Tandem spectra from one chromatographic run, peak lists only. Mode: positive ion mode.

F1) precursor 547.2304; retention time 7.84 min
{"Mz": [274.072, 293.178, 294.185, 295.183, 311.190, 312.192, 315.184, 329.201, 545.079, 545.327, 545.364],
 "h": [4, 100, 16, 5, 95, 32, 5, 40, 5, 4, 5]}

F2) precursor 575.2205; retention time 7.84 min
{"Mz": [237.221, 241.178, 277.207, 295.210, 299.196, 300.201, 531.424, 533.418],
 "h": [11, 5, 5, 6, 100, 22, 5, 4]}

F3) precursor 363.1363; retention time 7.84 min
{"Mz": [135.075, 158.965, 175.110, 223.129, 231.134, 233.153, 234.161, 235.131, 235.165, 247.169, 266.148, 274.156, 275.163, 345.241, 346.246, 361.149, 361.202, 361.237],
 "h": [11, 9, 7, 12, 6, 6, 48, 13, 8, 10, 7, 7, 100, 15, 15, 6, 7, 7]}

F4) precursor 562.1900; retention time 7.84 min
{"Mz": [187.977, 226.067, 237.057, 248.084, 252.078, 257.082, 266.181, 267.107, 269.102, 293.135, 297.118, 307.139, 308.143, 309.149, 326.150, 327.164, 337.167, 560.388],
 "h": [8, 8, 10, 11, 10, 8, 9, 10, 9, 8, 27, 17, 100, 42, 20, 18, 8, 10]}

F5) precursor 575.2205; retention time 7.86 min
{"Mz": [237.223, 241.177, 299.197, 300.201, 531.424],
 "h": [5, 4, 100, 19, 4]}

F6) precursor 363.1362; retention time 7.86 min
{"Mz": [145.106, 179.063, 179.103, 181.089, 223.130, 226.949, 234.161, 235.131, 236.135, 275.163, 276.165, 277.165, 277.207, 345.243, 346.247, 347.244, 361.166, 361.226],
 "h": [11, 14, 13, 11, 23, 11, 48, 100, 23, 62, 19, 11, 14, 49, 16, 15, 27, 15]}

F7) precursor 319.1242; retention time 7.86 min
{"Mz": [131.083, 149.134, 155.066, 160.135, 166.061, 187.060, 187.109, 197.143, 200.062, 200.158, 223.135, 258.136, 273.155, 277.211, 278.218, 294.179, 299.143, 301.148],
 "h": [35, 38, 38, 44, 41, 39, 40, 38, 38, 37, 45, 37, 45, 100, 81, 38, 40, 45]}

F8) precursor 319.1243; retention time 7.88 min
{"Mz": [91.055, 111.084, 137.134, 149.021, 171.027, 205.032, 208.115, 212.105, 215.147, 254.222, 261.913, 271.149, 274.254, 276.861, 278.140, 311.197, 316.234, 317.203],
 "h": [47, 50, 59, 51, 70, 54, 69, 57, 65, 57, 58, 49, 54, 49, 53, 57, 58, 100]}

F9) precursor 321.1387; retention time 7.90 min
{"Mz": [135.130, 147.028, 153.169, 156.111, 163.148, 196.116, 198.129, 203.931, 209.948, 210.941, 231.218, 277.748, 284.706, 301.220, 319.141, 319.184, 319.226, 321.139],
 "h": [7, 5, 5, 5, 9, 5, 6, 5, 5, 5, 5, 7, 5, 5, 9, 7, 100, 5]}

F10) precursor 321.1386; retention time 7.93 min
{"Mz": [120.084, 183.094, 192.024, 196.113, 197.114, 207.131, 209.118, 223.087, 245.110, 251.052, 255.161, 277.105, 277.208, 277.231, 279.046, 312.845, 319.136, 319.223],
 "h": [5, 6, 6, 5, 6, 5, 5, 5, 5, 4, 4, 5, 4, 5, 6, 6, 9, 100]}

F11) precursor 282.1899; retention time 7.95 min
{"Mz": [97.101, 107.088, 109.101, 111.119, 114.094, 123.118, 125.099, 128.110, 153.127, 153.161, 155.093, 163.112, 165.165, 184.986, 243.234, 247.243, 248.246, 265.252],
 "h": [19, 17, 26, 15, 22, 26, 15, 15, 37, 18, 15, 17, 15, 16, 48, 38, 19, 100]}

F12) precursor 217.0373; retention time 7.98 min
{"Mz": [113.106, 115.891, 121.100, 123.117, 151.107, 152.090, 156.106, 160.155, 161.022, 165.114, 171.972, 174.121, 176.110, 185.119, 186.108, 198.107, 215.127, 215.151],
 "h": [45, 29, 37, 33, 41, 41, 27, 34, 44, 40, 28, 29, 35, 38, 32, 50, 100, 33]}

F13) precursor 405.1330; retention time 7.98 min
{"Mz": [107.085, 111.119, 113.098, 129.989, 137.066, 141.053, 149.021, 149.042, 233.156, 277.215, 278.203, 308.199, 321.089, 321.243, 339.205, 343.249, 402.353, 403.348],
 "h": [64, 86, 68, 75, 68, 71, 86, 81, 75, 66, 70, 86, 95, 85, 100, 66, 66, 71]}

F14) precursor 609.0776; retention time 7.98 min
{"Mz": [279.276, 300.941, 313.158, 320.245, 341.215, 460.248, 486.226, 501.229, 503.253, 531.241, 535.233, 550.267, 551.262, 559.236, 591.254, 592.306, 606.424, 607.417],
 "h": [46, 50, 53, 48, 52, 53, 50, 52, 94, 53, 51, 54, 50, 100, 67, 48, 50, 50]}

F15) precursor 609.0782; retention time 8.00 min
{"Mz": [159.066, 201.090, 230.076, 335.215, 463.213, 476.219, 477.217, 486.233, 503.239, 505.213, 513.233, 521.252, 531.237, 550.255, 559.234, 560.235, 589.341, 591.270],
 "h": [29, 33, 29, 29, 32, 37, 35, 34, 59, 30, 41, 37, 55, 100, 47, 34, 30, 35]}

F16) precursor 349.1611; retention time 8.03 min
{"Mz": [121.105, 137.059, 138.119, 155.044, 175.115, 203.136, 268.109, 271.247, 279.708, 305.209, 306.235, 310.158, 311.150, 317.714, 321.253, 327.163, 333.277, 347.252],
 "h": [33, 34, 17, 23, 18, 20, 17, 17, 18, 100, 18, 17, 35, 19, 18, 17, 27, 23]}

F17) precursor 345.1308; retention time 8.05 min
{"Mz": [109.100, 131.085, 140.012, 144.099, 149.025, 165.024, 166.035, 167.034, 175.996, 232.172, 262.161, 269.235, 274.185, 275.082, 289.179, 297.238, 343.193, 343.275],
 "h": [61, 69, 54, 74, 55, 55, 54, 60, 60, 68, 56, 59, 55, 80, 65, 58, 100, 63]}

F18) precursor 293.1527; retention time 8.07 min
{"Mz": [137.136, 142.122, 160.135, 161.141, 164.082, 179.069, 206.102, 218.169, 238.225, 251.203, 253.256, 254.158, 266.290, 273.216, 275.198, 285.230, 290.149, 291.198],
 "h": [17, 33, 100, 21, 20, 17, 20, 21, 33, 24, 19, 20, 27, 25, 25, 21, 23, 26]}

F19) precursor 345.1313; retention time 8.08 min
{"Mz": [121.108, 131.092, 143.083, 157.115, 177.088, 183.035, 189.161, 205.058, 205.152, 249.098, 258.168, 287.207, 306.258, 334.848, 343.194, 343.272],
 "h": [52, 58, 72, 52, 52, 69, 78, 78, 54, 54, 100, 57, 55, 69, 100, 61]}

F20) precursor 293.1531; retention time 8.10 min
{"Mz": [117.111, 123.121, 140.108, 145.099, 149.028, 150.026, 158.965, 160.134, 179.069, 205.171, 225.143, 226.952, 243.207, 261.130, 273.216, 291.159, 291.190, 291.236],
 "h": [15, 20, 22, 15, 31, 16, 30, 100, 17, 15, 17, 26, 24, 20, 19, 16, 15, 19]}

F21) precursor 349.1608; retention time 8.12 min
{"Mz": [136.063, 139.055, 215.123, 218.181, 237.180, 240.165, 254.878, 275.200, 293.244, 294.256, 303.230, 309.149, 309.215, 311.220, 326.653, 331.259, 333.276, 347.255],
 "h": [28, 31, 35, 37, 34, 34, 30, 30, 58, 32, 28, 28, 30, 28, 28, 36, 49, 100]}

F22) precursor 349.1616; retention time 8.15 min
{"Mz": [119.049, 171.003, 229.189, 243.142, 263.183, 287.203, 287.272, 293.244, 309.153, 318.168, 318.875, 326.161, 329.165, 333.282, 346.246, 347.127, 347.215, 347.247],
 "h": [64, 59, 61, 61, 95, 76, 57, 95, 65, 65, 67, 75, 63, 57, 76, 68, 64, 100]}

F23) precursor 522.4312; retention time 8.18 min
{"Mz": [96.091, 125.137, 133.109, 142.947, 146.992, 151.112, 157.125, 197.154, 222.880, 233.153, 263.237, 270.317, 280.224, 338.184, 350.174, 381.278, 481.331, 485.294],
 "h": [51, 58, 45, 57, 59, 46, 54, 53, 51, 46, 100, 93, 59, 49, 48, 47, 47, 58]}

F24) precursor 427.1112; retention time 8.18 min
{"Mz": [184.994, 189.167, 207.177, 227.184, 228.097, 288.929, 288.963, 289.230, 298.154, 301.141, 315.123, 328.134, 342.148, 349.265, 395.327, 411.176, 412.181, 425.363],
 "h": [27, 27, 29, 27, 34, 35, 31, 37, 27, 100, 35, 45, 38, 31, 27, 39, 40, 27]}

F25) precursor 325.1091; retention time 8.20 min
{"Mz": [123.119, 129.991, 140.048, 149.138, 222.093, 255.133, 259.210, 262.712, 285.282, 287.198, 289.726, 292.365, 313.278, 317.202, 321.238, 322.240, 322.346, 323.251],
 "h": [56, 51, 54, 56, 57, 53, 62, 61, 62, 79, 53, 51, 56, 51, 63, 100, 53, 85]}

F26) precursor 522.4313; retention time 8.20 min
{"Mz": [98.984, 111.044, 137.138, 197.145, 207.097, 209.081, 232.133, 270.316, 290.962, 299.189, 300.168, 327.230, 336.127, 447.842, 453.159, 479.224, 515.728, 519.831],
 "h": [46, 42, 47, 45, 100, 53, 42, 94, 62, 66, 45, 41, 63, 42, 43, 46, 45, 43]}

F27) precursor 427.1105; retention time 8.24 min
{"Mz": [301.143, 349.272, 425.288],
 "h": [5, 6, 100]}

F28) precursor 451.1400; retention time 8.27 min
{"Mz": [126.113, 159.119, 177.067, 215.181, 251.048, 256.970, 273.029, 274.030, 373.277, 380.287, 389.280, 391.275, 411.234, 413.184, 413.262, 414.185, 419.248, 449.320],
 "h": [6, 6, 6, 5, 8, 6, 24, 7, 6, 6, 32, 9, 6, 100, 8, 29, 7, 7]}

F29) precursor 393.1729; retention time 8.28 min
{"Mz": [147.047, 149.023, 149.096, 153.072, 169.108, 175.016, 180.994, 193.123, 233.037, 251.049, 251.175, 252.049, 291.195, 307.214, 333.283, 345.257, 391.273, 391.311],
 "h": [10, 22, 8, 13, 8, 10, 8, 8, 8, 100, 13, 20, 11, 7, 10, 9, 13, 8]}

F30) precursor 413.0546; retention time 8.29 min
{"Mz": [273.031, 274.028, 275.036, 301.134, 319.198, 371.164, 379.320, 393.318, 411.170, 411.235, 411.329],
 "h": [100, 9, 5, 4, 4, 5, 4, 5, 5, 6, 5]}

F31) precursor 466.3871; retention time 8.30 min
{"Mz": [115.957, 197.086, 218.964, 240.036, 242.290, 295.189, 328.173, 397.276, 403.332, 403.388, 423.283, 428.210, 463.270, 463.362, 463.771, 464.299, 464.352, 464.733],
 "h": [34, 44, 50, 38, 43, 36, 35, 37, 34, 42, 39, 44, 100, 41, 44, 44, 35, 38]}

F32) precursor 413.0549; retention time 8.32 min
{"Mz": [273.030, 274.032, 411.251, 411.328],
 "h": [100, 17, 5, 7]}

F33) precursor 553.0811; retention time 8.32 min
{"Mz": [111.079, 138.023, 225.072, 243.176, 276.960, 283.110, 332.187, 332.960, 352.913, 355.189, 415.244, 419.166, 420.190, 484.269, 494.783, 537.990, 549.358, 551.355],
 "h": [55, 53, 53, 48, 71, 45, 73, 51, 48, 51, 50, 45, 49, 49, 50, 53, 55, 100]}

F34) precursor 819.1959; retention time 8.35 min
{"Mz": [207.103, 317.136, 318.140, 427.247, 428.245, 429.169, 429.261, 430.266, 431.273, 432.300, 815.504, 816.504],
 "h": [4, 4, 7, 18, 6, 5, 100, 36, 6, 4, 4, 6]}

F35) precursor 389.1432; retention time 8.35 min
{"Mz": [149.024, 152.075, 153.070, 155.061, 167.036, 174.949, 233.037, 251.048, 252.050, 253.017, 321.114],
 "h": [22, 5, 7, 4, 9, 5, 6, 100, 15, 5, 4]}

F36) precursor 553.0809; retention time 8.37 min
{"Mz": [150.033, 158.968, 226.950, 236.133, 256.186, 257.216, 263.133, 263.709, 307.203, 320.917, 326.088, 480.667, 508.774, 520.438, 541.799, 550.309, 550.626, 551.349],
 "h": [16, 13, 13, 12, 12, 14, 13, 15, 16, 14, 12, 13, 13, 12, 13, 13, 28, 100]}

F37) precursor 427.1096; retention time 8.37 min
{"Mz": [149.028, 149.064, 175.078, 197.111, 209.078, 220.093, 220.932, 226.952, 261.191, 269.947, 288.935, 301.147, 315.126, 315.161, 343.824, 357.147, 367.219, 409.344],
 "h": [66, 73, 57, 51, 52, 78, 88, 100, 57, 66, 68, 60, 56, 61, 78, 70, 53, 57]}

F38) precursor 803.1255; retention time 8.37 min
{"Mz": [245.125, 273.028, 273.069, 273.111, 274.032, 275.038, 291.035, 300.975, 367.124, 413.185, 413.263, 413.306, 414.188, 414.269, 415.275, 427.249, 547.837, 735.838],
 "h": [5, 19, 5, 5, 10, 5, 5, 5, 5, 100, 18, 7, 33, 11, 7, 6, 5, 5]}

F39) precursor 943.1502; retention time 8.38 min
{"Mz": [158.968, 185.029, 269.957, 308.911, 428.251, 441.229, 449.215, 553.254, 554.254, 555.256, 598.847, 671.420, 683.379, 799.433, 879.595, 881.768, 891.402, 912.546],
 "h": [9, 9, 9, 10, 9, 10, 10, 100, 57, 15, 9, 10, 10, 9, 9, 9, 9, 10]}

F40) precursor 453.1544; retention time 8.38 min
{"Mz": [251.047, 273.028, 323.164, 413.185, 414.188, 415.193, 432.271],
 "h": [6, 11, 5, 100, 25, 5, 4]}

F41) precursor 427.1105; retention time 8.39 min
{"Mz": [171.133, 212.055, 226.947, 229.090, 287.041, 288.925, 295.193, 307.205, 315.117, 316.116, 341.309, 347.254, 359.130, 366.228, 381.336, 408.375, 425.275, 425.367],
 "h": [42, 38, 84, 42, 54, 64, 40, 47, 100, 47, 39, 44, 39, 41, 41, 47, 54, 39]}

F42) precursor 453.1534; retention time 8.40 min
{"Mz": [251.047, 273.029, 413.186, 414.187, 415.195],
 "h": [5, 13, 100, 18, 7]}

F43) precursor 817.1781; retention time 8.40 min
{"Mz": [143.083, 193.117, 226.989, 265.967, 315.118, 349.210, 413.195, 424.321, 425.207, 427.244, 428.251, 428.305, 429.156, 429.255, 429.318, 802.334, 814.533, 815.503],
 "h": [7, 7, 6, 7, 14, 7, 6, 6, 9, 100, 26, 7, 12, 13, 6, 6, 8, 19]}

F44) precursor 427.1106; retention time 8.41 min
{"Mz": [95.086, 125.134, 155.004, 189.016, 226.954, 263.228, 285.113, 288.138, 313.218, 315.124, 318.264, 340.178, 343.227, 357.248, 385.224, 407.336, 425.289, 425.411],
 "h": [15, 15, 16, 16, 37, 18, 17, 16, 18, 19, 21, 16, 16, 20, 16, 16, 100, 17]}

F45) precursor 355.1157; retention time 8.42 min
{"Mz": [109.102, 135.925, 173.141, 181.053, 187.054, 188.060, 229.156, 242.925, 275.187, 293.224, 307.197, 313.201, 324.916, 335.354, 338.312, 352.222, 353.278, 353.328],
 "h": [78, 73, 73, 68, 86, 68, 100, 73, 68, 98, 88, 66, 83, 78, 88, 66, 83, 73]}

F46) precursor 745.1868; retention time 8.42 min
{"Mz": [159.866, 174.944, 243.098, 273.026, 301.138, 312.310, 321.713, 333.113, 347.280, 351.178, 355.229, 356.236, 357.228, 412.980, 413.183, 413.270, 414.184, 429.257],
 "h": [6, 7, 7, 14, 10, 6, 7, 7, 6, 6, 100, 14, 21, 7, 63, 13, 18, 6]}

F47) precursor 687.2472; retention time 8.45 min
{"Mz": [207.209, 219.061, 225.090, 244.207, 244.929, 299.173, 313.222, 330.279, 353.250, 355.230, 356.229, 357.229, 378.745, 459.297, 565.231, 639.531, 683.443, 685.441],
 "h": [13, 8, 10, 10, 9, 8, 11, 8, 8, 100, 32, 13, 8, 12, 9, 11, 12, 10]}

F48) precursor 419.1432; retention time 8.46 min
{"Mz": [161.098, 213.013, 226.957, 229.123, 249.111, 276.040, 295.057, 349.189, 350.190, 355.234, 391.208, 398.158, 400.301, 416.324, 417.132, 417.279, 417.335, 419.141],
 "h": [60, 45, 48, 53, 50, 48, 56, 63, 44, 100, 43, 47, 46, 74, 45, 66, 92, 50]}

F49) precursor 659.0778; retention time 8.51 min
{"Mz": [131.085, 165.124, 177.115, 226.960, 287.989, 291.967, 313.269, 317.381, 351.214, 351.242, 387.226, 409.341, 413.178, 443.142, 485.285, 595.380, 655.342, 657.361],
 "h": [47, 47, 43, 52, 43, 46, 45, 56, 67, 51, 45, 48, 61, 44, 48, 46, 48, 100]}

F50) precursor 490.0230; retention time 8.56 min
{"Mz": [159.124, 167.073, 178.173, 212.033, 215.153, 226.954, 288.920, 303.232, 318.243, 336.930, 347.228, 353.833, 362.265, 363.275, 380.164, 413.189, 468.655, 487.321],
 "h": [49, 36, 35, 87, 38, 35, 42, 44, 74, 33, 37, 33, 43, 52, 33, 100, 37, 42]}

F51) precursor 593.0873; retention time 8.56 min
{"Mz": [101.060, 159.079, 175.108, 201.070, 286.229, 295.224, 302.143, 391.298, 396.147, 447.253, 456.143, 460.223, 488.245, 533.256, 534.271, 535.243, 561.280, 567.310],
 "h": [22, 21, 32, 23, 22, 24, 22, 21, 28, 23, 21, 26, 25, 100, 53, 21, 25, 34]}

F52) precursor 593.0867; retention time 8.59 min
{"Mz": [173.082, 221.086, 323.304, 363.181, 460.222, 461.239, 473.240, 487.255, 492.253, 505.220, 507.354, 533.255, 534.256, 548.775, 561.316, 562.288, 564.244, 590.363],
 "h": [11, 11, 10, 11, 18, 15, 11, 10, 16, 41, 10, 100, 30, 10, 10, 10, 12, 11]}

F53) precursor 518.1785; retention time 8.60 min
{"Mz": [166.087, 208.035, 233.160, 242.921, 294.937, 314.854, 345.199, 354.166, 357.248, 477.297, 481.344, 494.814, 507.353, 508.775, 515.351, 515.394, 516.354, 516.391],
 "h": [50, 49, 61, 55, 50, 43, 44, 69, 44, 57, 53, 65, 49, 45, 68, 100, 55, 70]}

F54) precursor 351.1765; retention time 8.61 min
{"Mz": [113.133, 143.088, 153.129, 183.215, 195.002, 205.197, 253.083, 293.282, 295.213, 300.153, 330.162, 331.302, 333.277, 334.315, 336.301, 348.257, 349.183, 349.270],
 "h": [9, 8, 10, 9, 9, 9, 11, 20, 10, 10, 10, 20, 36, 10, 9, 14, 100, 12]}

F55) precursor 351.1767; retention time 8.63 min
{"Mz": [74.045, 124.112, 127.145, 138.137, 149.025, 149.057, 153.127, 195.215, 209.184, 241.222, 279.175, 284.168, 293.285, 311.296, 331.301, 333.279, 334.276, 349.184],
 "h": [9, 8, 8, 8, 8, 9, 13, 9, 12, 8, 8, 11, 12, 17, 9, 36, 21, 100]}

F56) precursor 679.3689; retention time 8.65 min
{"Mz": [155.989, 210.146, 229.125, 242.171, 268.301, 306.241, 314.278, 339.769, 351.287, 352.292, 367.123, 370.321, 373.276, 381.195, 397.184, 608.458, 622.438, 677.469],
 "h": [5, 5, 5, 6, 5, 6, 5, 7, 100, 24, 5, 6, 8, 5, 5, 5, 5, 5]}

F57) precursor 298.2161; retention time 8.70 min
{"Mz": [95.085, 97.103, 107.089, 115.074, 179.173, 196.152, 239.238, 240.243, 251.200, 252.205, 257.155, 257.248, 258.251, 259.266, 269.310, 275.262, 276.265, 279.156],
 "h": [4, 5, 8, 5, 6, 5, 27, 8, 8, 5, 5, 100, 10, 6, 4, 18, 10, 5]}

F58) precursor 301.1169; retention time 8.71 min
{"Mz": [93.084, 95.084, 109.110, 117.094, 137.136, 140.154, 160.147, 229.237, 240.241, 257.250, 258.252, 259.257, 268.759, 275.255, 276.265, 277.278, 295.186, 299.195],
 "h": [8, 9, 9, 8, 9, 8, 7, 8, 26, 48, 100, 8, 8, 13, 20, 8, 8, 12]}

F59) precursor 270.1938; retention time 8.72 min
{"Mz": [97.103, 107.085, 125.098, 129.091, 135.116, 139.112, 149.132, 150.130, 153.128, 163.150, 167.140, 170.106, 177.164, 191.071, 215.196, 233.227, 234.230, 251.239],
 "h": [30, 29, 30, 48, 46, 40, 69, 30, 58, 79, 32, 26, 27, 29, 36, 100, 26, 66]}

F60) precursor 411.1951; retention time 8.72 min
{"Mz": [109.066, 117.072, 166.171, 173.097, 174.102, 191.106, 192.122, 199.112, 214.145, 270.206, 301.147, 305.153, 372.167, 393.314, 394.318, 396.325, 408.311, 411.201],
 "h": [51, 23, 23, 69, 45, 100, 28, 24, 25, 27, 37, 23, 31, 27, 47, 30, 30, 30]}

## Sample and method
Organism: Cyanobacteria
Acquired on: maXis
Study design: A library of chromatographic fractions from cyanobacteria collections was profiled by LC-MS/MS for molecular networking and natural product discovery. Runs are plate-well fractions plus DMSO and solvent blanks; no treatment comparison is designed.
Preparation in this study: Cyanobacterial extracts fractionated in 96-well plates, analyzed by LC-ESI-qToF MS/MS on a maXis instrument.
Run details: method: LC-ESI-qToF MS/MS, maXis
Study: Cyanobacteria
